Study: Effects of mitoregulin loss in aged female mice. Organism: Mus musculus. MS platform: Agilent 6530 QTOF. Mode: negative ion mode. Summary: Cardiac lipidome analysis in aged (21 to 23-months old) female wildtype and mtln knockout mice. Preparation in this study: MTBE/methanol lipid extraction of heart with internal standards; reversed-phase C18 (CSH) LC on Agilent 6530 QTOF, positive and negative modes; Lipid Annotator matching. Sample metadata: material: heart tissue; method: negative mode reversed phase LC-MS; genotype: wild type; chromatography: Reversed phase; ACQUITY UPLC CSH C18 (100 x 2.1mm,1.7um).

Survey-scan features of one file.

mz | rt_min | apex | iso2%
1580.1 | 8.28 | 1.2e3 | -
804.6 | 8.31 | 2.5e4 | 10
800.6 | 8.31 | 8.1e3 | -
868.6 | 8.31 | 4.4e3 | 14
894.6 | 8.32 | 9.8e2 | -
678.4 | 8.35 | 1.3e3 | -
596.5 | 8.37 | 2.0e3 | -
710.5 | 8.38 | 6.6e2 | -
840.6 | 8.39 | 1.1e3 | -
628.6 | 8.39 | 7.1e2 | -
814.6 | 8.40 | 7.8e2 | -
674.5 | 8.41 | 9.3e2 | -
866.6 | 8.41 | 6.8e2 | -
844.6 | 8.44 | 2.5e3 | 15
792.6 | 8.45 | 7.2e4 | 9
882.6 | 8.47 | 7.1e3 | 15
768.6 | 8.47 | 7.0e3 | 12
906.6 | 8.48 | 5.6e3 | 20
704.4 | 8.48 | 5.6e2 | -
700.5 | 8.50 | 9.6e3 | -
622.5 | 8.50 | 1.2e3 | -
750.5 | 8.52 | 9.8e4 | 8
1509.2 | 8.53 | 5.9e2 | -
803.6 | 8.54 | 9.9e4 | 8
776.6 | 8.54 | 5.7e4 | 10
347.2 | 8.54 | 2.5e4 | 9
780.6 | 8.54 | 6.5e3 | 14
301.2 | 8.56 | 8.1e4 | 7
806.6 | 8.57 | 3.9e4 | 8
702.5 | 8.57 | 8.8e2 | -
874.6 | 8.57 | 6.2e2 | -
765.4 | 8.57 | 5.9e2 | -
894.6 | 8.60 | 7.0e2 | -
766.5 | 8.63 | 2.8e3 | -
900.6 | 8.63 | 9.8e2 | -
790.5 | 8.64 | 9.5e3 | -
832.6 | 8.65 | 2.1e5 | 9
855.7 | 8.65 | 1.3e4 | 14
1620.2 | 8.65 | 1.3e3 | -
753.6 | 8.66 | 2.2e3 | -
726.5 | 8.67 | 2.6e4 | 10
779.6 | 8.67 | 2.2e3 | -
756.6 | 8.67 | 8.2e2 | -
595.5 | 8.67 | 6.6e2 | -
829.6 | 8.69 | 1.9e4 | 11
788.6 | 8.69 | 6.1e3 | -
1007.6 | 8.69 | 6.3e2 | -
794.6 | 8.71 | 7.8e3 | 11
1005.6 | 8.71 | 1.0e3 | -
818.6 | 8.72 | 5.4e3 | 16
858.6 | 8.78 | 7.0e3 | 14
729.6 | 8.80 | 8.4e2 | -
678.5 | 8.82 | 7.0e2 | -
610.5 | 8.83 | 2.7e4 | 7
600.5 | 8.83 | 2.1e3 | -
692.4 | 8.84 | 1.0e4 | 7
776.6 | 8.84 | 4.6e3 | -
627.5 | 8.84 | 2.6e3 | -
602.5 | 8.84 | 7.9e2 | -
800.6 | 8.89 | 9.1e2 | -
744.6 | 8.91 | 2.3e4 | -
764.5 | 8.93 | 8.5e2 | -
636.6 | 8.96 | 2.2e4 | 7
718.5 | 8.96 | 1.2e4 | 7
653.5 | 8.96 | 2.8e3 | 10
704.5 | 8.96 | 8.0e2 | -
794.6 | 8.97 | 2.2e3 | 18
875.7 | 8.97 | 1.5e3 | -
817.6 | 8.99 | 2.6e4 | 11
770.6 | 9.01 | 1.9e3 | -
875.7 | 9.01 | 1.5e3 | 21
849.7 | 9.01 | 6.0e2 | -
846.6 | 9.08 | 2.2e3 | 16
688.6 | 9.09 | 8.9e2 | -
828.6 | 9.11 | 2.8e3 | -
802.6 | 9.12 | 5.9e4 | 12
626.5 | 9.12 | 9.0e3 | -
843.7 | 9.12 | 6.8e3 | 13
778.6 | 9.12 | 4.8e3 | -
126.9 | 9.12 | 2.9e3 | -
793.6 | 9.12 | 5.7e2 | -
609.6 | 9.14 | 3.7e5 | 6
691.5 | 9.14 | 6.6e4 | 5
599.5 | 9.14 | 5.1e3 | -
601.5 | 9.14 | 1.8e3 | -
870.6 | 9.14 | 7.5e2 | -
677.5 | 9.16 | 1.6e3 | -
641.5 | 9.27 | 8.8e2 | -
624.6 | 9.28 | 5.0e3 | -
702.5 | 9.28 | 2.0e3 | -
614.5 | 9.28 | 7.1e2 | -
706.5 | 9.29 | 4.9e3 | 8
738.5 | 9.30 | 1.5e3 | -
656.6 | 9.31 | 1.4e3 | -
728.6 | 9.36 | 4.2e3 | -
857.7 | 9.38 | 8.1e4 | 10
778.6 | 9.38 | 1.7e4 | -
925.7 | 9.38 | 7.4e2 | -
676.6 | 9.38 | 6.0e2 | -
805.6 | 9.40 | 2.5e3 | -
650.6 | 9.41 | 7.5e3 | 9
732.5 | 9.41 | 1.4e3 | -
1644.3 | 9.41 | 6.7e2 | -
667.6 | 9.41 | 6.5e2 | -
640.5 | 9.41 | 6.3e2 | -
1618.3 | 9.41 | 6.2e2 | -
831.7 | 9.42 | 1.4e5 | 9
899.6 | 9.44 | 1.2e3 | -
730.6 | 9.44 | 7.8e2 | -
860.6 | 9.46 | 3.7e3 | 16
780.6 | 9.53 | 2.1e3 | 16
754.6 | 9.54 | 2.6e3 | -
585.3 | 9.55 | 3.3e3 | -
689.5 | 9.60 | 6.2e2 | -
756.6 | 9.66 | 8.2e2 | -
854.7 | 9.70 | 1.1e3 | -
638.6 | 9.72 | 4.8e4 | 7
655.6 | 9.72 | 4.2e3 | 12
630.5 | 9.72 | 1.4e3 | -
628.5 | 9.73 | 3.5e3 | -
834.7 | 9.73 | 6.2e2 | -
720.5 | 9.74 | 3.3e4 | 7
126.9 | 9.74 | 3.2e3 | -
828.7 | 9.74 | 2.2e3 | -
706.6 | 9.74 | 1.1e3 | -
910.6 | 9.75 | 6.0e2 | -
772.5 | 9.79 | 1.0e4 | -
707.6 | 9.79 | 1.6e3 | -
680.6 | 9.79 | 1.5e3 | -
527.4 | 9.81 | 3.4e4 | 6
690.6 | 9.81 | 2.0e4 | 10
871.7 | 9.81 | 8.4e2 | -
681.6 | 9.82 | 2.9e3 | 18
748.5 | 9.82 | 1.2e3 | -
664.6 | 9.85 | 5.8e4 | 8
845.7 | 9.85 | 3.8e4 | 11
913.7 | 9.85 | 9.2e2 | -
732.6 | 9.85 | 7.1e2 | -
746.5 | 9.86 | 1.2e4 | -
861.4 | 9.89 | 6.0e2 | -
637.6 | 10.01 | 6.5e4 | 6
654.6 | 10.01 | 3.9e3 | -
627.6 | 10.01 | 2.5e3 | -
629.6 | 10.01 | 1.0e3 | -
719.5 | 10.02 | 4.5e4 | 6
705.6 | 10.02 | 8.9e2 | -
792.5 | 10.08 | 1.8e3 | -
710.6 | 10.08 | 8.0e2 | -
730.6 | 10.11 | 6.5e2 | -
734.5 | 10.14 | 1.3e4 | 9
652.6 | 10.14 | 1.1e4 | -
669.6 | 10.14 | 1.5e3 | -
684.6 | 10.15 | 1.3e3 | -
642.6 | 10.15 | 1.3e3 | -
842.7 | 10.15 | 1.0e3 | -
766.5 | 10.17 | 2.6e3 | -
756.6 | 10.17 | 5.6e2 | -
704.6 | 10.21 | 6.7e2 | -
668.6 | 10.25 | 1.8e3 | -
670.6 | 10.25 | 7.8e2 | -
859.7 | 10.26 | 5.1e4 | 10
678.6 | 10.26 | 2.8e4 | 8
695.6 | 10.26 | 2.1e3 | -
927.7 | 10.26 | 1.2e3 | -
746.6 | 10.29 | 6.8e2 | -
760.5 | 10.37 | 1.2e4 | -
888.7 | 10.37 | 7.7e2 | -
786.5 | 10.37 | 5.8e2 | -
691.5 | 10.37 | 5.7e2 | -
762.5 | 10.38 | 3.7e3 | -
746.5 | 10.38 | 2.7e3 | -
874.6 | 10.38 | 1.0e3 | -
827.6 | 10.38 | 8.8e2 | -
773.5 | 10.38 | 8.4e2 | -
301.2 | 10.40 | 9.8e2 | -
905.5 | 10.40 | 9.5e2 | -
907.5 | 10.40 | 7.3e2 | -
443.2 | 10.42 | 6.1e3 | 17
347.2 | 10.42 | 1.2e3 | -
377.3 | 10.43 | 1.9e3 | 20
126.9 | 10.44 | 1.2e4 | -
457.3 | 10.44 | 1.2e4 | 5
692.6 | 10.45 | 8.7e3 | -
124.0 | 10.45 | 7.7e2 | -
726.6 | 10.46 | 8.5e2 | -
833.4 | 10.47 | 2.0e3 | -
771.6 | 10.47 | 5.6e2 | -
709.6 | 10.49 | 1.5e4 | 10
682.6 | 10.49 | 1.3e4 | -
698.6 | 10.49 | 1.5e3 | -
774.5 | 10.50 | 1.1e5 | 7
780.5 | 10.50 | 2.0e3 | -
1007.7 | 10.50 | 7.0e2 | -
692.6 | 10.51 | 4.7e4 | 8
683.6 | 10.51 | 1.5e4 | 16
760.6 | 10.51 | 9.1e2 | -
656.6 | 10.52 | 7.9e3 | -
658.6 | 10.52 | 3.1e3 | -
802.6 | 10.52 | 1.6e3 | -
878.6 | 10.53 | 1.2e4 | 18
850.6 | 10.53 | 1.1e4 | 21
790.5 | 10.53 | 1.1e4 | 17
854.6 | 10.53 | 2.6e3 | -
804.6 | 10.53 | 2.4e3 | 24
766.5 | 10.53 | 2.2e3 | 15
788.5 | 10.53 | 1.8e3 | -
914.7 | 10.53 | 1.8e3 | 19
826.6 | 10.53 | 1.5e3 | -
832.6 | 10.53 | 1.2e3 | -
778.6 | 10.53 | 1.1e3 | -
876.6 | 10.53 | 8.7e2 | -
828.6 | 10.53 | 7.6e2 | -
800.6 | 10.53 | 7.5e2 | -
834.6 | 10.53 | 7.3e2 | -
748.5 | 10.55 | 1.2e5 | 6
856.7 | 10.55 | 4.4e3 | 24
861.7 | 10.55 | 2.5e3 | 15
830.6 | 10.55 | 1.4e3 | -
666.6 | 10.56 | 1.1e5 | 7
734.6 | 10.57 | 1.7e3 | -
873.7 | 10.65 | 1.6e3 | -
692.6 | 10.66 | 1.7e4 | -
777.5 | 10.79 | 1.0e3 | -
750.5 | 10.83 | 1.7e3 | -
668.6 | 10.83 | 6.8e2 | -
747.5 | 10.84 | 2.6e3 | -
665.6 | 10.85 | 9.8e2 | -
794.6 | 10.89 | 2.6e3 | 12
788.5 | 10.89 | 1.8e3 | -
712.6 | 10.90 | 1.0e3 | -
670.6 | 10.95 | 1.8e3 | -
762.5 | 10.96 | 4.2e4 | 7
680.6 | 10.96 | 2.6e4 | 9
697.6 | 10.96 | 2.3e3 | 14
748.6 | 10.96 | 6.5e2 | -
672.6 | 10.97 | 7.4e2 | -
1009.7 | 10.98 | 6.8e2 | -
706.6 | 11.07 | 7.3e2 | -
764.5 | 11.23 | 9.9e2 | -
785.5 | 11.26 | 8.4e2 | -
802.6 | 11.27 | 8.8e2 | -
703.6 | 11.27 | 6.6e2 | -
652.6 | 11.28 | 5.9e2 | -
1592.0 | 11.32 | 8.4e2 | -
776.5 | 11.34 | 5.3e4 | 8
694.6 | 11.34 | 3.6e4 | 8
711.6 | 11.34 | 2.7e3 | 15
684.6 | 11.34 | 1.9e3 | -
686.6 | 11.35 | 8.6e2 | -
843.6 | 11.58 | 1.3e3 | -
778.6 | 11.59 | 3.0e3 | -
696.6 | 11.59 | 1.2e3 | -
1544.0 | 11.64 | 1.2e4 | -
771.5 | 11.64 | 2.1e3 | -
772.0 | 11.64 | 2.0e3 | -
1565.9 | 11.65 | 7.7e2 | -
794.6 | 11.68 | 1.1e3 | -
708.6 | 11.72 | 8.4e2 | -
779.6 | 11.75 | 6.9e2 | -
1445.9 | 11.81 | 8.2e2 | -
1469.9 | 11.82 | 1.1e3 | -
1520.0 | 11.86 | 7.8e2 | -
1517.9 | 11.90 | 1.1e3 | -
1496.0 | 11.91 | 4.4e4 | -
747.5 | 11.91 | 8.0e3 | 4
748.0 | 11.91 | 7.3e3 | -
731.7 | 11.97 | 1.1e4 | 12
813.6 | 11.99 | 3.9e3 | 13
126.9 | 12.00 | 3.1e3 | -
585.3 | 12.03 | 7.8e2 | -
1522.0 | 12.04 | 2.1e3 | -
1546.0 | 12.04 | 1.7e3 | -
443.2 | 12.05 | 5.5e2 | -
804.6 | 12.07 | 2.0e3 | 17
722.7 | 12.07 | 5.8e2 | -
1472.0 | 12.10 | 1.5e3 | -
1421.9 | 12.11 | 1.6e3 | -
1448.0 | 12.19 | 5.1e4 | -
1469.9 | 12.19 | 1.2e3 | -
723.5 | 12.20 | 6.1e3 | -
724.0 | 12.20 | 5.5e3 | -
1474.0 | 12.32 | 4.1e3 | -
736.5 | 12.32 | 8.7e2 | -
737.0 | 12.32 | 8.2e2 | -
1520.0 | 12.32 | 6.3e2 | -
1498.0 | 12.33 | 1.6e4 | -
748.5 | 12.35 | 2.9e3 | -
749.0 | 12.35 | 2.6e3 | -
1524.0 | 12.41 | 1.5e3 | -
1424.0 | 12.57 | 1.2e3 | -
1472.0 | 12.61 | 1.1e3 | -
724.5 | 12.62 | 2.9e3 | -
725.0 | 12.62 | 2.4e3 | -
1450.0 | 12.63 | 3.2e4 | -
1476.0 | 12.70 | 3.1e3 | -
1500.0 | 12.76 | 1.5e3 | -
211.9 | 12.91 | 6.7e2 | -
1426.0 | 13.01 | 1.1e3 | -
1452.0 | 13.02 | 9.2e3 | -
1474.0 | 13.02 | 9.6e2 | -
725.5 | 13.04 | 1.2e3 | -
726.0 | 13.06 | 1.0e3 | -
1165.4 | 13.06 | 5.8e2 | -
1478.0 | 13.09 | 1.6e3 | -
147.0 | 13.16 | 8.0e2 | -
126.9 | 13.28 | 3.5e3 | -
211.9 | 13.28 | 9.1e2 | -
276.8 | 13.29 | 5.8e2 | -
1428.0 | 13.38 | 6.6e2 | -
1454.0 | 13.40 | 6.6e2 | -
181.1 | 13.48 | 8.7e2 | -
179.1 | 13.52 | 5.9e2 | -
230.0 | 13.57 | 6.1e2 | -
181.1 | 13.59 | 1.3e3 | -
276.8 | 13.73 | 5.7e2 | -
211.9 | 13.74 | 8.0e2 | -
181.1 | 13.87 | 8.6e2 | -
130.0 | 13.92 | 5.6e2 | -
179.1 | 13.95 | 6.4e2 | -
181.1 | 13.96 | 1.3e3 | -
249.0 | 13.97 | 6.7e2 | -
113.0 | 13.98 | 6.6e3 | -
230.0 | 14.02 | 7.3e2 | -
147.0 | 14.13 | 8.1e2 | -
211.9 | 14.24 | 1.2e3 | -
276.8 | 14.25 | 1.3e3 | -
1053.9 | 14.26 | 4.4e3 | 25
377.3 | 14.37 | 1.6e3 | 30
113.0 | 14.38 | 5.1e3 | -
181.1 | 14.38 | 1.5e3 | -
179.1 | 14.38 | 6.8e2 | -
249.0 | 14.40 | 6.0e2 | -
230.0 | 14.42 | 6.7e2 | -
130.0 | 14.45 | 6.4e2 | -
276.8 | 14.57 | 1.9e3 | -
766.5 | 14.70 | 6.5e2 | -
854.6 | 14.71 | 9.2e2 | -
878.6 | 14.73 | 3.5e3 | 21
850.6 | 14.73 | 3.3e3 | 22
762.5 | 14.73 | 9.2e2 | 27
746.5 | 14.73 | 7.5e2 | -
804.6 | 14.73 | 7.2e2 | -
790.5 | 14.74 | 2.9e3 | 21
788.5 | 14.74 | 7.3e2 | -
774.5 | 14.75 | 7.0e2 | -
211.9 | 14.82 | 2.6e3 | -
126.9 | 14.98 | 8.2e3 | -
1190.1 | 15.00 | 2.7e3 | -
1258.1 | 15.09 | 8.3e3 | -
147.0 | 15.09 | 1.8e3 | -
131.0 | 15.14 | 1.1e3 | -
1326.2 | 15.18 | 2.5e3 | -
444.6 | 15.30 | 7.7e2 | -
181.1 | 15.30 | 5.7e2 | -
276.8 | 15.31 | 3.2e3 | -
341.9 | 17.52 | 7.8e2 | -
249.0 | 17.66 | 1.1e3 | -
113.0 | 17.68 | 6.9e3 | -
316.9 | 17.68 | 8.3e2 | -
181.0 | 17.68 | 5.6e2 | -
